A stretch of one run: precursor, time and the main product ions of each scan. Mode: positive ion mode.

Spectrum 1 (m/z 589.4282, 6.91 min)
# mass/charge|rel. int.
589.426|100
335.270|19
586.359|18
455.274|18
114.012|17
217.170|15
174.975|15
263.203|15
290.096|15
385.170|15
587.430|15
490.274|14
111.043|13
259.167|13
444.954|13
586.498|13
234.993|12
393.205|12
233.169|12
256.275|11
456.239|11
563.373|10

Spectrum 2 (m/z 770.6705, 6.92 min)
# mass/charge|rel. int.
143.016|100
115.021|30
256.262|26
330.215|26
329.216|19
537.392|19
333.214|16
486.944|15
161.025|15
385.187|15
144.014|14
226.954|14
89.010|14
133.044|13
375.240|13
685.438|13
379.121|13
82.049|12
241.819|12
665.436|12
316.920|11
506.285|11

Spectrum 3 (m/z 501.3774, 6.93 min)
# mass/charge|rel. int.
501.373|100
377.213|8
155.067|8
410.488|7
490.195|7
237.153|7
304.269|6
499.401|6
90.971|6
263.307|6
349.162|6
387.413|6
472.909|6
199.236|6
375.237|6
388.374|5
416.652|5
466.435|5
220.119|5
121.104|5
251.143|5
276.123|5

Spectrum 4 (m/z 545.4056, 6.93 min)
# mass/charge|rel. int.
545.403|100
222.986|11
233.151|10
133.076|9
352.143|9
233.018|9
203.019|9
225.170|8
429.168|8
115.021|8
202.968|8
259.045|8
316.910|8
330.105|8
226.816|8
160.931|7
240.931|7
220.994|7
204.969|7
216.988|7
234.992|7
188.146|7

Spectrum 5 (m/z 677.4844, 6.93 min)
# mass/charge|rel. int.
677.477|100
537.391|33
538.396|20
219.028|15
235.000|13
317.130|13
534.405|13
539.396|13
345.134|13
163.130|12
632.367|12
216.991|12
567.310|12
220.163|11
239.017|11
205.017|10
675.522|10
160.031|10
417.408|10
610.744|10
247.000|9
537.146|9

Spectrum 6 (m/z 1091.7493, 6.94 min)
# mass/charge|rel. int.
577.338|100
579.335|43
578.334|41
409.147|34
411.140|25
240.960|19
242.961|10
537.388|9
243.956|9
288.925|9
580.335|9
578.412|8
534.382|8
99.132|8
421.109|8
539.396|8
497.702|7
351.039|7
441.778|7
579.423|7
346.797|7
580.446|7

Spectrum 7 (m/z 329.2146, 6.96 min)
# mass/charge|rel. int.
154.020|100
230.996|54
162.931|53
180.944|46
220.982|46
164.941|41
163.153|35
259.042|35
202.966|33
208.980|33
194.931|33
120.929|32
162.975|32
198.075|31
143.001|29
148.943|28
283.159|28
146.958|28
182.952|28
181.941|27
198.953|27
136.931|26

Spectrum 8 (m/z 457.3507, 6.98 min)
# mass/charge|rel. int.
457.351|100
299.135|9
266.160|8
301.882|8
153.133|7
403.177|7
218.112|7
136.933|7
272.237|6
261.138|6
339.372|6
304.175|6
452.260|5
108.093|5
175.922|5
162.069|5
186.050|5
360.162|5
455.338|5
339.144|5
206.982|4
233.154|4

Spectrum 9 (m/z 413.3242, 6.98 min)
# mass/charge|rel. int.
413.322|100
294.752|12
356.252|11
134.104|10
209.018|10
214.162|10
135.113|8
367.279|8
353.343|8
358.253|8
174.087|8
410.367|7
210.124|7
239.164|7
149.137|6
213.135|6
411.666|4
392.085|4
72.889|3
148.862|1

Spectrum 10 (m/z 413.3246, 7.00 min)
# mass/charge|rel. int.
413.320|100
216.039|16
324.846|12
313.158|11
211.034|11
273.062|10
117.075|10
373.269|10
149.059|9
396.424|9
247.885|8
231.134|8
396.883|8
302.341|8
328.014|8
314.791|8
363.296|8
217.111|8
163.148|7
209.830|7
135.078|7
289.249|6

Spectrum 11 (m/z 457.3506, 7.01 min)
# mass/charge|rel. int.
457.344|100
382.049|40
259.170|34
95.084|34
124.119|28
237.161|27
416.412|24
440.176|23
311.182|21
196.130|21
394.251|19
347.285|19
414.262|17
375.838|9
385.163|3

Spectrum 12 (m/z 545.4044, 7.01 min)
# mass/charge|rel. int.
545.401|100
329.109|11
216.976|11
237.999|10
83.869|10
118.978|10
301.066|10
242.847|10
180.942|10
186.194|10
543.361|10
164.159|9
169.083|9
293.203|9
426.180|9
146.914|9
237.962|9
506.366|9
119.086|8
129.131|8
250.972|8
273.045|8

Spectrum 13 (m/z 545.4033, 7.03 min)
# mass/charge|rel. int.
545.406|100
403.141|46
135.081|39
356.177|36
182.947|35
263.136|34
250.969|33
395.260|32
143.082|32
233.224|32
368.336|30
161.057|30
180.947|30
192.164|30
219.007|30
143.010|29
181.879|28
220.984|28
329.100|28
331.107|28
142.084|28
309.198|28

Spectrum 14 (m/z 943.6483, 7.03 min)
# mass/charge|rel. int.
219.172|100
943.642|64
153.052|34
158.961|30
540.378|27
427.244|24
428.251|23
737.542|22
516.611|21
57.070|20
483.297|20
151.115|19
484.279|18
189.171|18
424.292|18
143.017|17
592.377|17
725.466|17
429.329|16
208.177|16
315.137|16
367.237|16

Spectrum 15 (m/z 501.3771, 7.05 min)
# mass/charge|rel. int.
501.376|100
135.083|10
172.107|8
235.238|8
189.057|8
237.165|8
477.308|7
457.937|7
219.013|7
435.288|7
274.250|7
499.363|7
163.153|6
264.277|6
190.128|6
149.130|6
287.242|6
354.241|6
499.506|6
346.218|5
429.383|5
445.236|5

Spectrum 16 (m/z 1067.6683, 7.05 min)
# mass/charge|rel. int.
553.256|100
554.259|42
537.392|20
555.259|12
553.360|9
555.378|7
556.254|7
551.423|6
435.915|4
405.194|4
385.156|4
552.364|4
329.214|3
552.167|3
288.931|3
546.375|3
552.401|3
553.148|3
395.355|3
554.329|3
445.450|3
554.352|3

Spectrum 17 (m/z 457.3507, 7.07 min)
# mass/charge|rel. int.
457.346|100
231.837|11
227.935|11
184.111|9
434.350|9
184.887|8
455.368|8
106.067|8
145.098|8
242.159|8
367.195|7
260.033|7
119.909|7
189.152|7
220.982|7
290.921|7
327.290|7
437.375|7
147.047|6
219.856|6
235.042|6
332.220|6

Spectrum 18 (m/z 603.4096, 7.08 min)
# mass/charge|rel. int.
603.405|100
537.400|74
154.043|19
125.108|17
437.288|17
538.443|16
537.289|16
210.014|15
587.299|15
175.136|14
195.064|13
559.398|13
601.800|13
267.962|13
589.999|13
383.182|12
565.345|12
601.477|12
217.006|12
304.168|12
222.185|11
601.536|11

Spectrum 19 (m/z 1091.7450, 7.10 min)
# mass/charge|rel. int.
577.336|100
579.336|68
578.332|32
242.956|32
409.149|24
411.151|22
240.959|19
580.335|18
410.152|18
581.341|16
412.147|12
268.206|12
326.179|11
476.304|9
557.155|9
438.279|9
458.990|8
540.412|8
222.954|8
308.768|8
362.921|8
431.812|8

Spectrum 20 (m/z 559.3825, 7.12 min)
# mass/charge|rel. int.
452.396|100
557.418|87
181.089|84
419.375|84
469.293|84
421.240|80
253.058|79
295.139|79
457.371|75
412.394|73
521.370|64
556.685|64
475.371|62
482.427|62
517.354|62
521.509|61
557.468|61
201.906|59
513.374|59
321.740|57
406.666|54
216.089|52

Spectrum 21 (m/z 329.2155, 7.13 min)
# mass/charge|rel. int.
182.944|100
180.943|75
181.060|62
159.118|60
230.994|56
327.287|55
144.923|54
180.948|52
204.986|52
221.971|52
91.052|50
123.128|49
202.961|49
210.991|49
134.946|48
162.935|48
218.975|48
222.966|48
144.962|47
150.944|47
166.994|47
272.188|46

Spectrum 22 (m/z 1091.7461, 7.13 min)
# mass/charge|rel. int.
577.332|100
579.334|92
409.149|38
578.335|34
240.958|24
537.400|18
581.526|11
728.796|11
411.152|11
242.954|10
324.706|10
231.099|10
577.477|10
606.546|10
76.935|9
367.039|9
377.805|9
538.393|9
686.440|9
186.953|9
539.383|9
579.488|9

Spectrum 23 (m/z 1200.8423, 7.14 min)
# mass/charge|rel. int.
537.394|100
538.398|40
539.399|24
540.391|13
685.438|12
686.437|5
687.426|5
843.770|5
367.840|5
536.860|4
424.399|4
689.744|4
532.832|4
611.452|4
241.259|4
1198.762|4
538.304|4
316.970|4
465.717|4
572.175|4
528.678|4
937.937|4

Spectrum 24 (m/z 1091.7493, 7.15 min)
# mass/charge|rel. int.
577.330|100
579.333|50
578.334|45
409.141|34
411.149|27
240.961|25
537.391|22
579.233|19
580.332|19
242.960|17
520.541|13
451.240|13
539.402|12
187.830|12
538.391|12
137.820|11
193.195|11
331.216|11
535.417|11
566.381|11
241.949|11
392.838|11

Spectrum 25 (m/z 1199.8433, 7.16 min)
# mass/charge|rel. int.
537.390|100
538.396|61
686.443|21
685.429|21
539.390|21
687.447|6
1199.849|6
664.363|5
328.677|5
688.505|5
352.905|5
650.518|5
474.086|5
314.703|4
214.139|4
683.334|4
167.135|4
524.977|4
456.821|4
537.458|4
519.719|4
601.692|4

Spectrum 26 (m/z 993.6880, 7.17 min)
# mass/charge|rel. int.
537.391|100
479.283|67
342.123|40
204.963|37
292.876|34
401.277|34
465.261|34
334.229|34
424.370|34
459.155|34
363.171|33
419.276|33
538.393|33
545.276|33
546.387|33
143.177|32
270.843|32
481.281|32
511.520|32
303.870|31
478.291|31
283.262|30

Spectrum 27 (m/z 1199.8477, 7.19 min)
# mass/charge|rel. int.
537.393|100
538.396|43
685.427|15
539.385|15
686.442|8
687.423|5
537.244|4
540.399|4
369.204|4
539.686|4
345.952|3
524.166|3
537.485|3
620.318|3
444.035|3
618.970|3
115.019|3
407.690|3
542.413|3
250.279|3
511.985|3
463.345|3

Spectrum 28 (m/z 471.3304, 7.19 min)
# mass/charge|rel. int.
471.329|100
299.273|31
157.089|30
121.113|29
265.819|28
307.102|25
368.360|24
358.122|21
469.431|21
260.954|20
129.988|20
427.229|20
109.101|19
195.120|19
330.137|19
429.280|19
416.291|18
465.240|17
469.352|17
249.135|16
286.130|16
349.917|16

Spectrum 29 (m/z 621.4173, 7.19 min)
# mass/charge|rel. int.
242.952|100
621.416|94
577.336|59
240.956|58
409.145|44
411.146|42
222.953|37
619.412|36
275.158|27
213.144|27
332.109|26
241.962|25
244.954|25
323.069|25
337.110|24
158.963|24
240.795|24
333.113|24
379.183|23
486.843|23
618.396|23
220.001|22

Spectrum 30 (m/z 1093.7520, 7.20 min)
# mass/charge|rel. int.
577.331|100
579.329|80
409.146|43
578.331|33
242.960|20
240.958|18
537.391|18
412.148|17
533.894|16
410.150|13
410.911|13
104.997|12
141.882|12
329.389|12
580.327|12
581.324|12
404.081|12
196.948|11
351.867|11
421.235|11
226.948|10
241.958|10

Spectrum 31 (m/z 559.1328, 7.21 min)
# mass/charge|rel. int.
559.129|100
557.459|65
133.087|53
147.114|53
108.083|52
161.111|50
225.135|48
249.150|46
211.998|42
282.054|42
455.304|41
228.182|39
236.063|38
185.077|37
441.945|37
218.966|36
538.379|35
555.859|35
91.051|34
135.095|34
263.159|33
267.008|33

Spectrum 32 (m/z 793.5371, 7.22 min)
# mass/charge|rel. int.
793.526|100
538.401|60
193.921|38
117.088|36
536.869|35
231.050|35
762.781|35
219.160|32
385.164|32
232.101|31
707.547|30
708.951|29
373.319|27
115.077|27
283.045|27
184.877|25
450.303|25
219.915|25
403.198|25
467.256|25
510.068|24
582.164|24

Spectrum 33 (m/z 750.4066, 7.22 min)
# mass/charge|rel. int.
710.388|100
711.369|55
709.393|50
711.387|43
712.387|42
695.358|41
713.358|36
481.321|34
632.432|34
603.550|32
194.922|31
384.235|30
747.517|30
294.138|29
441.239|27
537.386|26
403.294|25
409.195|24
173.119|23
260.055|23
540.389|23
714.201|23

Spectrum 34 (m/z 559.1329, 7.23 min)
# mass/charge|rel. int.
559.130|100
160.944|43
519.343|38
222.975|37
557.122|35
269.136|31
556.390|30
225.030|30
245.083|30
538.503|30
503.884|29
226.987|28
302.065|28
159.141|27
181.121|27
297.136|27
521.405|26
535.086|26
97.100|25
557.498|25
109.101|25
147.122|25

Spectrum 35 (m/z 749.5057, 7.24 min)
# mass/charge|rel. int.
709.386|100
749.505|72
710.386|41
711.370|25
693.348|23
208.975|19
647.802|18
112.113|18
635.475|16
470.381|16
470.338|15
603.423|15
107.967|15
209.127|15
252.963|15
320.221|15
541.584|15
162.935|14
329.092|14
712.407|14
361.142|14
555.367|14

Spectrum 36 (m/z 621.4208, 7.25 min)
# mass/charge|rel. int.
240.955|100
621.415|73
242.954|71
579.332|70
580.325|59
577.337|45
537.383|33
410.139|30
409.143|30
170.932|27
581.473|26
108.081|26
340.358|26
358.363|26
418.471|26
578.328|26
619.423|25
251.096|24
286.926|24
567.159|24
245.005|23
354.770|23

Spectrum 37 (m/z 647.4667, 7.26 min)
# mass/charge|rel. int.
647.471|100
561.404|27
603.408|21
408.277|19
133.101|18
501.412|18
367.200|18
154.001|17
570.325|16
238.906|15
537.374|15
591.387|15
645.509|14
291.080|14
587.478|14
537.280|13
538.421|12
218.992|12
605.468|12
347.802|11
370.207|11
462.673|11

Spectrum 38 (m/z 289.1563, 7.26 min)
# mass/charge|rel. int.
230.156|100
273.194|73
174.096|70
186.991|68
234.128|62
202.149|59
274.218|59
61.043|57
104.086|57
231.166|57
170.097|54
212.886|54
190.153|50
271.079|49
224.109|47
272.197|47
218.071|46
232.165|46
258.191|46
112.871|45
134.132|43
250.119|38

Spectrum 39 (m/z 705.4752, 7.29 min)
# mass/charge|rel. int.
705.473|100
177.122|44
537.396|38
368.371|37
670.467|36
685.955|36
486.729|35
177.178|35
172.131|32
231.204|32
666.038|31
694.961|30
446.274|30
670.370|29
560.312|28
191.076|27
570.325|26
215.127|26
696.620|26
637.428|25
369.147|24
533.871|24

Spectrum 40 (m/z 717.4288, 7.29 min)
# mass/charge|rel. int.
497.276|100
441.220|32
199.127|31
229.908|31
715.287|31
448.037|27
161.983|26
211.060|26
457.000|26
473.359|26
661.351|26
614.453|25
352.790|25
537.370|24
428.971|23
539.399|23
545.365|23
576.306|22
513.319|22
193.158|21
443.914|21
498.289|21

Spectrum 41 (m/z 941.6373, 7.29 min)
# mass/charge|rel. int.
219.179|100
808.542|53
627.487|52
533.982|50
517.372|50
182.885|49
538.396|49
649.425|48
705.409|48
208.175|47
364.280|46
509.277|46
707.531|46
753.552|46
220.178|44
221.225|44
151.107|43
347.219|43
382.045|43
108.108|41
244.880|41
226.954|40

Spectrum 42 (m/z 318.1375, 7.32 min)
# mass/charge|rel. int.
141.021|100
114.010|60
143.018|55
116.007|40
178.122|38
161.094|37
146.071|29
142.026|28
131.086|26
133.095|24
117.013|20
45.940|19
115.053|19
160.946|18
292.175|18
121.102|17
105.067|16
106.073|16
121.065|16
260.058|16
129.063|16
146.931|16

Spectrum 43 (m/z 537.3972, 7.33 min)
# mass/charge|rel. int.
537.392|100
171.069|3
309.737|3
202.967|3
450.251|3
206.081|3
535.832|3
370.201|3
483.073|3
60.004|3
225.051|3
378.316|3
198.120|3
127.135|3
530.895|3
179.138|3
235.008|3
327.139|3
492.931|3
243.217|2
267.060|2
242.091|2

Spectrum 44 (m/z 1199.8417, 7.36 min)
# mass/charge|rel. int.
537.392|100
538.395|52
685.434|11
539.392|9
686.432|7
1197.752|3
540.393|2
205.117|2
369.202|2
535.417|2
365.831|1
1115.916|1
684.928|1
938.455|1
219.173|1
687.435|1
530.721|1
537.581|1
536.376|1
901.573|1
1196.739|1
346.407|1

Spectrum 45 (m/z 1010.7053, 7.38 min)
# mass/charge|rel. int.
537.393|100
496.293|40
538.398|30
497.298|13
539.394|10
540.383|4
498.299|3
163.130|2
487.788|2
191.233|2
226.951|2
538.948|2
389.995|2
506.559|2
537.538|2
309.121|2
361.217|2
496.380|2
447.978|2
245.803|2
496.034|2
500.410|2

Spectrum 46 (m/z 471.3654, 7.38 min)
# mass/charge|rel. int.
362.184|100
250.060|78
306.124|67
471.368|56
363.187|29
251.069|14
418.251|12
418.059|11
201.869|10
146.073|10
235.210|10
354.208|10
285.251|9
168.921|9
230.094|9
145.106|9
229.139|9
250.119|9
286.221|9
274.735|9
307.125|9
105.073|8

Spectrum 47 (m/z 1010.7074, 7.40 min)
# mass/charge|rel. int.
537.394|100
538.399|66
496.293|54
497.295|19
539.394|17
229.052|8
173.942|8
184.060|7
537.273|7
421.309|7
474.304|7
791.331|6
209.219|6
219.166|6
483.394|6
498.386|6
540.397|6
496.229|6
539.534|6
498.182|6
988.881|6
425.363|6

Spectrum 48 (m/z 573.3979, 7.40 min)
# mass/charge|rel. int.
573.396|100
283.266|49
571.476|33
259.247|31
528.399|31
402.810|28
300.828|27
249.125|23
571.353|23
240.963|23
553.380|23
501.778|21
60.916|20
168.936|20
570.478|20
431.808|20
129.990|19
193.192|19
297.036|19
533.315|19
297.101|18
307.217|18

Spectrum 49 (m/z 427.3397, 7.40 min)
# mass/charge|rel. int.
427.339|100
149.137|22
134.949|21
112.094|20
103.954|19
175.031|19
288.262|19
226.121|18
149.016|18
163.107|18
300.252|18
392.318|17
194.923|16
242.851|16
153.845|16
348.259|16
95.081|15
241.080|15
279.181|15
324.162|15
184.885|14
101.032|13

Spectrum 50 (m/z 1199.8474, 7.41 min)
# mass/charge|rel. int.
537.393|100
538.399|35
539.395|22
685.428|12
369.205|8
686.463|8
540.374|7
537.691|6
286.824|6
686.414|6
536.810|6
1197.715|6
379.925|5
535.404|5
661.101|5
666.639|5
688.429|5
353.901|5
194.948|5
346.792|5
381.035|5
758.533|5

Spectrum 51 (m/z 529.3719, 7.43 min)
# mass/charge|rel. int.
529.372|100
527.435|23
98.105|22
391.365|21
483.380|21
518.119|21
181.102|19
301.129|18
143.014|18
335.869|18
125.046|17
283.273|17
137.127|16
123.115|16
263.805|16
159.081|15
491.340|15
512.594|15
115.024|14
195.095|14
253.181|14
324.000|14

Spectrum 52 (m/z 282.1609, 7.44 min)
# mass/charge|rel. int.
226.098|100
282.161|64
154.064|53
183.068|50
120.057|49
105.069|43
163.110|36
105.046|30
133.077|25
106.046|24
181.078|24
167.084|24
182.081|24
92.045|23
150.101|23
171.080|23
107.049|22
134.093|22
161.080|22
157.088|22
103.055|21
198.085|21

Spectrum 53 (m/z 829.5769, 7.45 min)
# mass/charge|rel. int.
755.506|100
756.514|52
757.502|46
754.490|24
829.567|24
728.472|23
137.103|23
717.442|22
726.486|22
827.500|21
620.423|20
171.109|19
793.438|19
826.556|19
431.386|18
536.330|18
226.945|18
175.070|17
688.425|17
772.526|17
825.532|17
174.126|17

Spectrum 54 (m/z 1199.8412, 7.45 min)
# mass/charge|rel. int.
537.394|100
538.398|46
539.400|18
686.443|11
685.421|8
397.217|6
537.261|6
536.976|5
832.558|5
388.138|5
1197.751|5
129.985|5
880.446|5
397.463|4
1009.080|4
522.664|4
540.385|4
686.846|4
687.445|4
609.048|4
164.958|4
623.351|4

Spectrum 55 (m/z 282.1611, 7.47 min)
# mass/charge|rel. int.
226.098|100
107.050|46
105.067|31
183.066|31
115.055|26
154.068|23
163.110|22
198.093|22
119.084|22
120.054|17
266.127|16
282.161|16
105.042|15
102.915|15
102.087|15
103.052|15
227.096|15
54.002|15
224.115|15
117.073|14
135.119|14
152.056|14

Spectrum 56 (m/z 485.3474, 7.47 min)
# mass/charge|rel. int.
485.342|100
149.135|31
439.363|30
296.138|28
163.120|23
465.704|23
123.119|21
129.063|20
136.119|20
468.341|20
189.158|19
326.873|19
71.920|18
148.050|18
483.244|18
228.002|17
157.104|16
171.004|16
183.135|16
308.044|16
452.374|16
467.277|16

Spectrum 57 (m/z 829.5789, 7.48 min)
# mass/charge|rel. int.
755.499|100
756.499|56
717.439|53
829.569|53
716.441|41
757.497|40
718.432|38
728.474|31
726.490|30
754.474|28
687.435|28
523.488|27
133.110|26
216.080|25
244.143|23
608.418|22
716.554|22
242.875|22
773.512|21
774.519|21
282.104|20
754.143|20

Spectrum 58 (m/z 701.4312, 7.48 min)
# mass/charge|rel. int.
589.309|100
645.370|94
590.308|85
646.365|71
699.460|62
202.155|59
699.416|57
647.375|55
187.074|54
317.137|49
701.427|49
219.172|46
119.085|45
115.077|44
187.021|43
537.396|43
224.129|40
311.126|40
328.090|40
698.944|40
670.942|39
521.309|38

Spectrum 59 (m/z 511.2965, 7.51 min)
# mass/charge|rel. int.
511.293|100
275.115|80
229.151|43
135.118|31
171.127|31
76.077|30
471.360|28
475.318|27
245.859|26
121.065|24
233.136|24
373.234|24
119.084|24
252.877|24
508.323|24
161.131|23
204.018|23
364.249|23
455.325|22
276.116|22
327.243|21
481.308|21

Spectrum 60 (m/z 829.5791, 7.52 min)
# mass/charge|rel. int.
755.495|100
756.502|75
715.438|33
754.493|27
727.499|24
716.438|23
829.575|22
717.425|19
717.462|14
598.898|13
662.411|13
757.508|13
773.527|13
260.143|12
423.661|12
172.123|12
685.459|12
774.510|12
183.990|12
726.478|12
443.985|12
556.830|12

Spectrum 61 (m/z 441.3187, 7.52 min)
# mass/charge|rel. int.
441.320|100
340.183|20
359.264|17
175.023|17
189.125|16
224.037|15
426.414|15
323.219|14
438.415|14
112.122|14
196.219|14
259.753|14
399.262|14
438.300|14
265.086|12
109.110|12
298.134|12
279.110|11
425.445|11
315.310|11
439.117|11
224.144|11

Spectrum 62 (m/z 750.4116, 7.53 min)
# mass/charge|rel. int.
709.381|100
710.376|81
712.380|49
711.377|44
694.347|27
693.352|20
511.281|20
653.308|20
713.385|17
711.565|16
729.505|16
695.347|15
712.085|15
242.956|14
656.375|14
428.838|14
245.061|13
269.868|13
710.139|13
133.087|12
115.072|12
342.164|12

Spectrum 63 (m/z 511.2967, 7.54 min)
# mass/charge|rel. int.
511.290|100
497.378|29
275.120|27
284.120|24
122.070|24
185.890|23
429.325|22
464.395|22
334.811|21
469.326|21
229.155|19
159.117|19
468.496|19
121.063|18
331.288|18
123.097|17
454.273|17
496.490|17
276.116|17
410.274|17
436.772|17
395.177|16

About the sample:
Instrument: maXis
Sample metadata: extract: methanol; dose: 10 µM; run type: standard
Title: NIH Pharmacologically Active Library
